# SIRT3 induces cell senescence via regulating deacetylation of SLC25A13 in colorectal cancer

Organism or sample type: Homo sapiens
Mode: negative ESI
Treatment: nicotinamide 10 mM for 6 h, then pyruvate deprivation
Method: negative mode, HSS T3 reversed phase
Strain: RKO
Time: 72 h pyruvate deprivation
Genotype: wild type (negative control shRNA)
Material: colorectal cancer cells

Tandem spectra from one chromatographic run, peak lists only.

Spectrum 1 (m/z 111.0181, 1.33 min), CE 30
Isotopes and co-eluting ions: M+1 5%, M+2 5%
68.012 / 7
68.023 / 7
78.957 / 38
111.018 / 1000

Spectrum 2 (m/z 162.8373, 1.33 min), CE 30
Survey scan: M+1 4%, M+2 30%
93.033 / 7
94.923 / 9
105.017 / 20
119.048 / 11
120.044 / 5
127.868 / 14
136.039 / 10
162.837 / 1000

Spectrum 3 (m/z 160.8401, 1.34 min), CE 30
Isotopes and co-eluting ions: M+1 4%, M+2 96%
59.012 / 24
71.012 / 15
73.028 / 21
83.012 / 7
85.028 / 23
87.007 / 6
92.926 / 11
125.871 / 17
131.033 / 16
143.864 / 5
157.861 / 10
160.840 / 1000

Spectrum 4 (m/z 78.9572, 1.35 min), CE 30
78.917 / 30
78.957 / 1000

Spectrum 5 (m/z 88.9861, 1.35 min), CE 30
59.012 / 154
60.991 / 1000
71.012 / 240
87.007 / 184
88.986 / 572

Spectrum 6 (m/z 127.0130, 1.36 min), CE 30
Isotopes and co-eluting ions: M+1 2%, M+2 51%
52.935 / 31
82.023 / 25
82.028 / 186
84.044 / 120
91.112 / 28
127.013 / 1000

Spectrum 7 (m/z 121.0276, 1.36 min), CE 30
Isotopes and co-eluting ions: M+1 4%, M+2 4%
61.987 / 118
66.033 / 15
93.033 / 5
94.028 / 228
108.020 / 16
121.028 / 1000

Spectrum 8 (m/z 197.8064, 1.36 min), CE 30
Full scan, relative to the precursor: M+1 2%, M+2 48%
78.957 / 29
124.999 / 19
160.840 / 333
162.837 / 929
163.838 / 14
197.806 / 1000

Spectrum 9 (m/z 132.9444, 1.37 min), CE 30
71.012 / 476
72.015 / 23
72.991 / 110
89.022 / 74
96.968 / 48
107.034 / 38
115.002 / 1000
116.005 / 58

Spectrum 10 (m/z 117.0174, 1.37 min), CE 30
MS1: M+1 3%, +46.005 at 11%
59.012 / 46
71.048 / 27
72.007 / 197
73.028 / 1000
74.023 / 316
99.007 / 85
99.924 / 168
100.924 / 24
117.018 / 231

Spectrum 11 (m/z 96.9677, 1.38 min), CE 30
78.957 / 1000
96.968 / 199

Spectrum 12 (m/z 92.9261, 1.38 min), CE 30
67.503 / 88
67.507 / 30
92.926 / 1000

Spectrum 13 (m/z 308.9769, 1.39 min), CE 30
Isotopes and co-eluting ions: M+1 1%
78.957 / 194
87.007 / 96
88.010 / 18
92.926 / 20
96.968 / 330
138.978 / 35
158.923 / 26
176.934 / 26
186.864 / 15
188.863 / 15
192.989 / 27
211.000 / 1000
212.003 / 50
308.976 / 54

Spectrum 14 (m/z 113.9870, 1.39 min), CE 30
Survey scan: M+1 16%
59.012 / 48
68.994 / 1000
69.997 / 711
71.012 / 84
71.048 / 31
72.007 / 10
86.023 / 10
113.987 / 72

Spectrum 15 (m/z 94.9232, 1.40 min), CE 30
67.028 / 87
69.902 / 6
94.923 / 1000

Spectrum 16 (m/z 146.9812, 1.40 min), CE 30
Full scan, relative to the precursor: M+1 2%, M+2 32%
61.987 / 167
74.023 / 33
75.026 / 22
85.047 / 12
89.023 / 1000
90.026 / 35
146.981 / 41

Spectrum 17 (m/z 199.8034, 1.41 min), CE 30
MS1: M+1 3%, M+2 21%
88.986 / 12
89.023 / 117
110.968 / 16
162.837 / 610
164.834 / 571
165.835 / 10
199.803 / 1000

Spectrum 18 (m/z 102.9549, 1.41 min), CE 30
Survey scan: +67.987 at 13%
57.033 / 1000
59.012 / 570
59.014 / 85
72.007 / 528
74.023 / 952
74.960 / 348

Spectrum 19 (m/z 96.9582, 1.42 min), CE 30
78.957 / 1000
96.958 / 99

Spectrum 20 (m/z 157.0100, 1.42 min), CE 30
57.033 / 11
78.957 / 90
88.986 / 24
89.023 / 1000
90.026 / 28
96.968 / 348
113.059 / 14
114.091 / 10
122.892 / 17
125.871 / 57
138.913 / 65

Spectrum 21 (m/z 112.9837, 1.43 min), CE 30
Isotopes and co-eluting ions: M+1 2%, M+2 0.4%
68.994 / 1000
69.997 / 11
112.984 / 50

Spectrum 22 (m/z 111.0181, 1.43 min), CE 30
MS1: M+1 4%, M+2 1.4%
78.957 / 6
111.018 / 1000

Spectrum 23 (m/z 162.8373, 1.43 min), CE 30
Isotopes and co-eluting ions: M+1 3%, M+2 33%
63.961 / 14
76.968 / 15
79.955 / 12
89.022 / 38
94.923 / 7
100.038 / 27
105.017 / 7
119.048 / 8
127.868 / 6
136.038 / 7
149.013 / 5
162.837 / 1000

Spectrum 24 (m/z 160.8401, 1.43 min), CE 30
59.012 / 17
73.028 / 20
83.012 / 6
85.028 / 23
89.022 / 7
125.871 / 9
131.033 / 20
143.863 / 10
160.840 / 1000

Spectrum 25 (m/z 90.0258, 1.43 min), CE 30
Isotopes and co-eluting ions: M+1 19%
60.991 / 17
61.995 / 7
72.015 / 22
88.010 / 17
90.026 / 1000

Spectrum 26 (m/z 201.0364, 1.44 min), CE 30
88.986 / 39
89.023 / 1000
90.026 / 19
110.968 / 69
163.837 / 22
164.834 / 292
165.835 / 20
166.831 / 95
201.036 / 45

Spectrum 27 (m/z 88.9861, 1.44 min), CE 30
60.991 / 488
71.012 / 1000
87.007 / 684

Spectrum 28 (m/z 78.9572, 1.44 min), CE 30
63.961 / 16
78.957 / 1000

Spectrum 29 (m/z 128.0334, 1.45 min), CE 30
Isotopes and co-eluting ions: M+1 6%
59.012 / 5
82.028 / 22
85.028 / 122
101.022 / 43
128.033 / 1000

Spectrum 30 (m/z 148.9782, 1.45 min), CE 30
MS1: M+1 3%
66.008 / 11
82.039 / 20
89.023 / 301
106.026 / 33
107.034 / 86
108.018 / 98
121.028 / 20
126.029 / 143
133.014 / 1000

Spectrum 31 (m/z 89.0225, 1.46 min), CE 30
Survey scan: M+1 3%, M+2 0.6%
60.991 / 21
71.012 / 32
87.007 / 20
89.023 / 1000

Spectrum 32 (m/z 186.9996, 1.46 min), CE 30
59.012 / 46
75.007 / 85
78.957 / 429
87.923 / 91
88.986 / 63
89.023 / 124
96.968 / 356
115.018 / 89
125.095 / 1000
126.099 / 73
141.866 / 260
150.040 / 122
159.877 / 190
169.085 / 54

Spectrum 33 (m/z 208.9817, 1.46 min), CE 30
78.957 / 194
88.986 / 39
89.023 / 599
90.026 / 17
92.926 / 64
96.968 / 1000
118.950 / 18
127.868 / 29
150.040 / 43
159.858 / 19
165.842 / 19
180.956 / 21
190.971 / 42
208.982 / 62

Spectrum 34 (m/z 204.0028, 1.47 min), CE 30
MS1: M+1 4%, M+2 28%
70.028 / 34
72.007 / 44
72.043 / 18
74.023 / 133
84.044 / 25
92.926 / 108
98.023 / 22
104.033 / 32
116.033 / 175
128.033 / 16
146.044 / 1000
147.048 / 38
166.832 / 93
204.003 / 34

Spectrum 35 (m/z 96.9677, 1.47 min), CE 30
78.957 / 1000
96.968 / 186

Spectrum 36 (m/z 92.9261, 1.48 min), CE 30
69.304 / 33
92.926 / 1000

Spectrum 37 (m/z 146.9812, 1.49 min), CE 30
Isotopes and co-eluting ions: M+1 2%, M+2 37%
61.987 / 122
74.023 / 15
85.047 / 11
89.023 / 1000
90.026 / 41
146.981 / 42

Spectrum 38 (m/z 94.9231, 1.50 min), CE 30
67.028 / 157
79.955 / 84
86.908 / 6
94.923 / 1000

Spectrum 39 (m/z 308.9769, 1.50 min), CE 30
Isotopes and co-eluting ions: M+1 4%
69.068 / 14
78.957 / 202
87.007 / 52
88.010 / 16
89.023 / 33
96.968 / 352
125.871 / 25
138.978 / 29
157.862 / 25
158.924 / 25
176.934 / 18
211.000 / 1000
212.003 / 43
308.977 / 61

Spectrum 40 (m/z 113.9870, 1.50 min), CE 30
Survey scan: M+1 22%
59.012 / 52
68.994 / 1000
69.997 / 750
71.012 / 39
71.048 / 34
72.007 / 11
113.987 / 73

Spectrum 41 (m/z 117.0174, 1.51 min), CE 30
59.012 / 45
71.048 / 22
72.007 / 170
73.028 / 1000
74.023 / 261
74.031 / 43
99.007 / 95
99.924 / 198
100.924 / 21
117.017 / 226

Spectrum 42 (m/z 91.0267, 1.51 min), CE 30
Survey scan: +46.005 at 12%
62.995 / 26
73.016 / 14
89.011 / 37
91.027 / 1000

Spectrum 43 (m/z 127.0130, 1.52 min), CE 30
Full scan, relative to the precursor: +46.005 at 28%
58.895 / 22
82.028 / 117
83.048 / 48
84.043 / 56
127.013 / 1000

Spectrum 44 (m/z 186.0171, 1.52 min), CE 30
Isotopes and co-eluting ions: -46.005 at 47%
75.006 / 88
78.957 / 716
88.986 / 49
89.022 / 117
96.968 / 758
99.924 / 140
115.019 / 144
118.048 / 70
125.095 / 1000
133.014 / 115
142.961 / 62
145.096 / 69
150.040 / 899
169.085 / 55

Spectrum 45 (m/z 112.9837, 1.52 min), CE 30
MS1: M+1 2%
68.994 / 1000
112.984 / 57

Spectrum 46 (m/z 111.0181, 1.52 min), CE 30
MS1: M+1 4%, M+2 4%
69.900 / 10
111.018 / 1000

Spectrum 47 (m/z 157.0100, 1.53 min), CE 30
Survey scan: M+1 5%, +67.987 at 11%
57.033 / 19
78.957 / 28
89.023 / 1000
90.026 / 27
96.968 / 114
122.892 / 11
125.871 / 30
138.913 / 21

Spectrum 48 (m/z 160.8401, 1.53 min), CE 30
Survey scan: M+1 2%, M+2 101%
59.012 / 31
71.012 / 12
73.028 / 26
83.012 / 7
85.028 / 27
87.007 / 11
89.022 / 8
129.865 / 7
131.033 / 20
143.863 / 9
160.840 / 1000

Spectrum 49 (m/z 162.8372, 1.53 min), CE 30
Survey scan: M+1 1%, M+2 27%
63.961 / 25
76.968 / 21
79.956 / 24
89.023 / 68
100.039 / 34
105.017 / 7
119.048 / 13
136.038 / 8
162.837 / 1000

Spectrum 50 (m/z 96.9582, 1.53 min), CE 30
78.957 / 1000
96.958 / 165

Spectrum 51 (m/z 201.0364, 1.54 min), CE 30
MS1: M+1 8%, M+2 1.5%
88.986 / 15
89.023 / 1000
90.026 / 25
110.968 / 19
164.834 / 68
166.831 / 21
201.037 / 45

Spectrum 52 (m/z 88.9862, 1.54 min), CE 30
60.991 / 539
71.012 / 1000
87.007 / 721

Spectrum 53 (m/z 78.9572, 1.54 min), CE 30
63.961 / 18
78.957 / 1000

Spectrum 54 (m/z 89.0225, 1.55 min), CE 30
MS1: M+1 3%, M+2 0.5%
60.991 / 11
71.012 / 29
87.007 / 22
89.023 / 1000

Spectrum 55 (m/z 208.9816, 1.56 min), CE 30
78.957 / 199
88.986 / 22
89.023 / 575
90.026 / 14
92.926 / 23
96.959 / 163
96.968 / 1000
118.898 / 18
127.868 / 21
150.040 / 87
151.044 / 14
180.957 / 18
190.971 / 24
208.982 / 65

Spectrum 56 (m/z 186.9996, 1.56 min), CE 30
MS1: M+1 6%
61.986 / 82
75.007 / 77
78.957 / 440
87.923 / 190
89.022 / 76
96.968 / 424
97.064 / 69
115.019 / 298
123.945 / 93
125.095 / 1000
141.866 / 428
145.096 / 139
150.040 / 293
159.877 / 249

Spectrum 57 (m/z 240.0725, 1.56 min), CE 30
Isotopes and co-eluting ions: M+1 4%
61.986 / 57
78.957 / 1000
89.023 / 327
96.968 / 312
103.918 / 60
119.945 / 82
122.892 / 68
133.013 / 25
138.978 / 24
150.040 / 173
150.923 / 82
152.903 / 46
183.885 / 246
195.922 / 454

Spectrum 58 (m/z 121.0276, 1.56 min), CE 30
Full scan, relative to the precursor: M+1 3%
61.987 / 115
66.033 / 16
93.033 / 5
94.028 / 225
108.020 / 13
121.028 / 1000

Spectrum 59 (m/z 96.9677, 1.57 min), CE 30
78.957 / 1000
96.968 / 185

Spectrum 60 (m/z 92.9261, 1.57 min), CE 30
68.756 / 48
92.926 / 1000

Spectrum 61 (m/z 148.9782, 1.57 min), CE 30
66.008 / 16
82.039 / 18
89.023 / 96
106.027 / 28
107.034 / 84
108.018 / 125
126.029 / 134
133.014 / 1000

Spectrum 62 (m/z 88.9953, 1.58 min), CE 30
60.991 / 571
69.070 / 291
69.073 / 291
71.012 / 1000
87.007 / 719

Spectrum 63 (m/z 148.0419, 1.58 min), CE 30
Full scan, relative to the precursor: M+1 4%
68.068 / 43
68.071 / 18
87.007 / 14
89.023 / 1000
90.026 / 74
91.026 / 23
106.027 / 127
107.034 / 13
121.028 / 44

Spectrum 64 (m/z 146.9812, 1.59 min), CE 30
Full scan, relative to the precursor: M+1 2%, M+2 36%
61.987 / 246
89.022 / 1000
90.026 / 38
146.981 / 37

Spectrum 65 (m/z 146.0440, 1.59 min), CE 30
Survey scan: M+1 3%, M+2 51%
61.987 / 290
74.023 / 78
84.044 / 32
89.023 / 1000
102.033 / 17
102.054 / 36
116.034 / 18
129.018 / 25
146.044 / 33

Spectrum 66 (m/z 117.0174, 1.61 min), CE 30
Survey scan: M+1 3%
59.012 / 44
71.048 / 31
72.007 / 142
73.028 / 1000
74.023 / 281
99.007 / 99
99.924 / 225
100.924 / 25
117.017 / 230

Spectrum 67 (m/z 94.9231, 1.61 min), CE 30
61.016 / 11
67.028 / 290
68.012 / 14
79.955 / 196
94.923 / 1000

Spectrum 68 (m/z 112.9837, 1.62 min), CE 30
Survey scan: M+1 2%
68.994 / 1000
112.984 / 49

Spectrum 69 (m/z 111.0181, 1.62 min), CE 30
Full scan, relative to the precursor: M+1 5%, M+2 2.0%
69.900 / 7
69.903 / 6
111.018 / 1000

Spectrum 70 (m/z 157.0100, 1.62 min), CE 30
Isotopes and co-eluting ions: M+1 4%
57.033 / 46
78.957 / 15
88.986 / 11
89.023 / 1000
90.026 / 30
96.968 / 60
125.871 / 24
138.913 / 11

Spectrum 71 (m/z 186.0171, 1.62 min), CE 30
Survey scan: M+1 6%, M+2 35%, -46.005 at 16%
78.957 / 242
96.968 / 234
97.064 / 18
99.924 / 93
114.023 / 106
115.019 / 362
125.095 / 353
127.050 / 22
128.033 / 69
133.014 / 135
142.962 / 44
145.097 / 92
150.040 / 1000
151.043 / 17

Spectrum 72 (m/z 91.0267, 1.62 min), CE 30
60.991 / 5
62.995 / 5
65.012 / 5
73.016 / 20
89.011 / 17
91.027 / 1000

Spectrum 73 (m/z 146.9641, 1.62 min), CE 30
61.987 / 378
89.023 / 1000
90.026 / 44
129.017 / 34

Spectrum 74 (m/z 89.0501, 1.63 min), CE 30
60.991 / 240
71.012 / 1000
87.007 / 763

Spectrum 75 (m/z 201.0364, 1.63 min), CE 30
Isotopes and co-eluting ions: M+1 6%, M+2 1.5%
88.986 / 13
89.023 / 1000
90.026 / 19
110.968 / 16
164.834 / 18
201.036 / 44

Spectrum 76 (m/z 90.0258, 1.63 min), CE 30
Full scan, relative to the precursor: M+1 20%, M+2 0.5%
72.015 / 32
88.010 / 20
90.026 / 1000

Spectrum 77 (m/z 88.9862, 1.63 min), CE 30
69.822 / 483
71.012 / 1000
87.007 / 678

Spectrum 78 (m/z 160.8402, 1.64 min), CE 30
59.012 / 23
71.012 / 9
73.028 / 17
85.028 / 20
131.033 / 16
160.840 / 1000

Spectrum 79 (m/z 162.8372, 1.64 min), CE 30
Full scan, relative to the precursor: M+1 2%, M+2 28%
60.974 / 6
63.961 / 21
76.968 / 23
79.955 / 23
89.023 / 52
100.038 / 28
119.048 / 13
120.044 / 6
121.014 / 8
136.038 / 7
162.837 / 1000

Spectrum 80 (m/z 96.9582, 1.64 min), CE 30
78.957 / 1000
96.958 / 260

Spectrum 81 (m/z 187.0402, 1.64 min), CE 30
61.987 / 24
71.012 / 17
78.957 / 71
87.923 / 43
96.968 / 83
115.019 / 252
123.944 / 30
125.095 / 202
141.866 / 137
145.096 / 58
150.040 / 114
151.045 / 18
159.877 / 78
187.040 / 1000

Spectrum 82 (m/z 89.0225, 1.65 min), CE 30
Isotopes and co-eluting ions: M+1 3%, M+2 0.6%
60.991 / 9
71.012 / 29
87.007 / 19
89.023 / 1000

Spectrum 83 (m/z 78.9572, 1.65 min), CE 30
63.961 / 17
78.957 / 1000

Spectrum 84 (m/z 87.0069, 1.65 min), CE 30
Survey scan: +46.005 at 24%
59.012 / 33
62.391 / 16
68.343 / 14
69.390 / 49
87.007 / 1000

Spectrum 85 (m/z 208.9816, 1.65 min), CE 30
78.957 / 199
88.986 / 21
89.023 / 577
90.026 / 16
96.959 / 200
96.968 / 1000
118.950 / 12
133.014 / 36
150.040 / 308
151.045 / 69
162.946 / 18
180.958 / 21
190.971 / 32
208.982 / 56

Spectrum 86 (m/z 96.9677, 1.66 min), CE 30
78.957 / 1000
96.968 / 190

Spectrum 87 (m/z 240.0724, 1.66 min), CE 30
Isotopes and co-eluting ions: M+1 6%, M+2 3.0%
78.957 / 498
89.023 / 1000
96.968 / 138
119.945 / 20
122.892 / 38
128.033 / 423
132.029 / 17
133.014 / 39
150.040 / 543
150.924 / 22
172.022 / 24
183.886 / 134
195.922 / 307
221.926 / 29

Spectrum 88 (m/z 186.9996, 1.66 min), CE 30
61.987 / 87
78.957 / 255
87.924 / 262
96.968 / 333
115.019 / 1000
123.945 / 118
125.070 / 92
125.095 / 781
128.033 / 157
141.866 / 498
145.096 / 279
150.040 / 501
151.043 / 86
159.877 / 239

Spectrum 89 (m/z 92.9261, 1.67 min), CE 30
69.319 / 44
92.926 / 1000

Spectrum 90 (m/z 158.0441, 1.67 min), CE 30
57.033 / 420
59.012 / 34
86.059 / 37
89.023 / 167
90.026 / 332
91.027 / 65
97.064 / 200
114.054 / 67
114.090 / 61
115.075 / 63
116.070 / 30
122.892 / 34
125.871 / 137
158.044 / 1000

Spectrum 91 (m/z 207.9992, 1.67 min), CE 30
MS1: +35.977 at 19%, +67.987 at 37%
78.957 / 118
89.023 / 327
96.959 / 103
96.968 / 568
125.871 / 17
127.869 / 32
133.014 / 113
150.040 / 1000
151.045 / 38
159.858 / 22
162.837 / 18
163.845 / 16
190.971 / 17
207.999 / 30
